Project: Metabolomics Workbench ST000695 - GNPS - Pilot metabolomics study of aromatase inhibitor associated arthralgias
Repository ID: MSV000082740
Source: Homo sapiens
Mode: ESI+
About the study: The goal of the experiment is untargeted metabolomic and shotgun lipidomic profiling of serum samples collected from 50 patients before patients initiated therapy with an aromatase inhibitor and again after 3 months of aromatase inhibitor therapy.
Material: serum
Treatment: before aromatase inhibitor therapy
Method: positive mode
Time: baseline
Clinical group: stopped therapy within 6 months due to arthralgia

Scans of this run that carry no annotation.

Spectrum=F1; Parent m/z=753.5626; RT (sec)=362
mz	rel_int
736.4972	8
726.5634	46
725.5718	17
725.5457	33
706.5761	10
704.5943	24
704.5505	10
703.5742	44
694.4613	32
667.4780	10
619.4615	12
570.4564	7
542.4876	12
184.0731	100

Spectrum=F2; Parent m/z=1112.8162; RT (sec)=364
mz	rel_int
1112.8251	100
865.5187	2
804.5523	5
783.6010	2
783.5656	8
782.5824	8
782.5322	8
779.5557	2
761.5327	3
761.0656	3
726.5593	4
725.5464	9
722.5473	2
703.5669	3

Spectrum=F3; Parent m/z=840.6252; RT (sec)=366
mz	rel_int
840.6202	18
782.5695	100
184.0733	12

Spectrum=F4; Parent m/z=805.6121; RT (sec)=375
mz	rel_int
787.6023	8
785.5788	6
784.5754	18
783.5676	19
782.5650	55
769.4768	7
746.4791	89
745.4770	11
645.4752	6
622.4880	75
621.4799	18
600.5126	13
184.0728	100
146.9827	6

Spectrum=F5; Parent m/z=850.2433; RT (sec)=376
mz	rel_int
850.2480	100
815.2073	13
806.5640	21
519.1310	3
503.1084	5
445.1172	18
429.0886	14
415.0345	3
371.1018	28
355.0706	40
341.0193	10
297.0877	3
281.0521	8
184.0727	7

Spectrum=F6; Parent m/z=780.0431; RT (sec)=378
mz	rel_int
777.5599	6
760.5740	36
759.5753	69
759.5417	12
758.5742	38
758.5483	27
754.5511	13
734.5568	38
733.5528	53
732.5535	40
721.5698	8
721.5269	14
185.0720	8
184.0720	100

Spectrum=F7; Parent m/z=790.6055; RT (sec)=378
mz	rel_int
782.5615	5
732.5503	100
649.5173	4
184.0726	26

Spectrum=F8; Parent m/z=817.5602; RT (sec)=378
mz	rel_int
809.5893	9
808.5827	12
807.5744	6
806.5686	10
783.5660	4
759.5698	100
758.5680	8
184.0726	26

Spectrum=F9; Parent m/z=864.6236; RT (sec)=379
mz	rel_int
864.6202	17
806.5662	100
184.0725	10

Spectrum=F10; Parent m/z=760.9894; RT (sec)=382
mz	rel_int
758.1293	7
186.0780	23
185.0762	49
184.0730	100
125.0000	5

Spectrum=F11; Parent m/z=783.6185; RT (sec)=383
mz	rel_int
781.0541	10
185.0758	38
184.0727	100
124.9996	5

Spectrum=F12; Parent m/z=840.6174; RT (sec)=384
mz	rel_int
840.6235	12
782.5660	100
184.0732	10

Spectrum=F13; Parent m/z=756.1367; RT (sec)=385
mz	rel_int
735.5565	4
734.5616	12
733.5616	7
184.0732	100
124.9976	5

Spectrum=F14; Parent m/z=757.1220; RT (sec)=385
mz	rel_int
185.0723	7
184.0722	100

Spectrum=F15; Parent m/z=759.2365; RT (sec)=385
mz	rel_int
185.0754	13
184.0728	100
124.9998	9
86.0977	4

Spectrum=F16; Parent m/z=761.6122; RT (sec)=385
mz	rel_int
759.1309	5
186.0775	29
185.0764	42
184.0734	100

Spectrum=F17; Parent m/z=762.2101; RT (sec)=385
mz	rel_int
187.0794	4
186.0778	30
185.0766	40
184.0728	100

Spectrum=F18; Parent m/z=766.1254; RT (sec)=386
mz	rel_int
758.5703	50
756.5504	30
732.5674	16
732.5456	11
732.5174	8
625.5145	35
624.5050	100
623.5019	14
581.5513	9
580.5315	34
580.4905	5
579.5309	20
579.5031	8
184.0719	63

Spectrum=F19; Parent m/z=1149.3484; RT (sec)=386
mz	rel_int
1149.3412	7
782.5640	49
781.5499	9
780.5490	10
759.5697	11
758.5674	100
184.0725	7

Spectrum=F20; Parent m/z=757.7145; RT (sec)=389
mz	rel_int
185.0760	8
184.0732	100

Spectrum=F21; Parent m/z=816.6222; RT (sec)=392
mz	rel_int
816.6187	18
758.5676	100
184.0732	13

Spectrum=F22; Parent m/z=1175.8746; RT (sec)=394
mz	rel_int
809.5882	20
808.5819	38
807.5744	6
806.5674	5
786.5914	5
785.5866	41
784.5858	100
783.5771	9
782.5668	16
759.5708	19
758.5651	38
184.0732	11

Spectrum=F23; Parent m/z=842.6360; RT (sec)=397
mz	rel_int
842.6375	14
784.5850	100
184.0735	11

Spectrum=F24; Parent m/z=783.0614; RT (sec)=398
mz	rel_int
781.5557	4
780.5482	8
759.5676	4
758.5688	5
184.0731	100

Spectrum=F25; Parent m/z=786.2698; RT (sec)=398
mz	rel_int
185.0764	21
184.0733	100

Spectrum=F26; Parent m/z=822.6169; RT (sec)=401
mz	rel_int
819.9197	4
763.4679	94
639.4708	8
185.0758	5
184.0731	100
162.9550	6

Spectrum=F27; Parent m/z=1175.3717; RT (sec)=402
mz	rel_int
808.5865	35
807.5665	12
806.5533	18
785.5881	38
784.5832	100
782.5669	25
781.5543	7
780.5460	6
773.5886	10
772.5858	13
766.5684	29
759.5730	17
758.5721	50
184.0730	16

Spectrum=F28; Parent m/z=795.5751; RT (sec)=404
mz	rel_int
788.6027	6
787.5932	11
786.5869	17
785.5832	13
784.5833	100
758.5714	6
747.4906	13
737.5872	7
736.4955	11
623.4962	11
612.4992	8
186.0784	6
185.0768	12
184.0730	95

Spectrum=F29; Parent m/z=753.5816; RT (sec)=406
mz	rel_int
753.5797	100
735.5613	1
734.5656	1
731.6010	1
694.5134	21
612.5322	5
570.5201	13
184.0726	2

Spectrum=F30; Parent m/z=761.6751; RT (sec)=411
mz	rel_int
759.1431	18
185.0757	42
184.9617	4
184.0729	100
125.0002	8
